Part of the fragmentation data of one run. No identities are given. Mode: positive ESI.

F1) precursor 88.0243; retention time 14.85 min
(86.007, 100)

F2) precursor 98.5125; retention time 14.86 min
(78.000, 9)
(87.005, 94)
(87.073, 3)
(88.031, 8)
(90.948, 11)
(95.015, 8)
(96.010, 100)
(96.123, 7)
(97.011, 6)

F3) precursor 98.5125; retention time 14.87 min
(79.018, 8)
(86.007, 16)
(87.005, 100)
(88.027, 8)
(90.948, 7)
(93.001, 6)
(95.011, 9)
(96.009, 71)
(97.006, 9)

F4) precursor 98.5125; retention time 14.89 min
(79.017, 8)
(86.007, 13)
(87.005, 87)
(87.096, 6)
(89.964, 4)
(95.010, 3)
(96.010, 100)

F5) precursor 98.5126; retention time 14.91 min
(77.003, 6)
(86.007, 10)
(87.005, 100)
(88.999, 3)
(90.951, 8)
(95.014, 4)
(96.009, 78)
(96.033, 4)
(96.121, 5)

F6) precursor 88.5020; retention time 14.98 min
(78.000, 94)
(81.940, 71)
(86.007, 100)

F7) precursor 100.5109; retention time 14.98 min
(87.006, 100)
(89.003, 18)
(90.948, 22)

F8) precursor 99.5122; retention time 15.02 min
(87.006, 100)
(87.034, 5)
(90.951, 33)
(91.001, 8)
(95.905, 6)
(96.012, 31)

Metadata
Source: Citrus sinensis
Acquired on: maXis 4G
Material: leaf
Extract: ethanol (100%)
Study: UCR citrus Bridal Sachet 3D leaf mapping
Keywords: citrus, orange, HLB, greening, leaf
Accession: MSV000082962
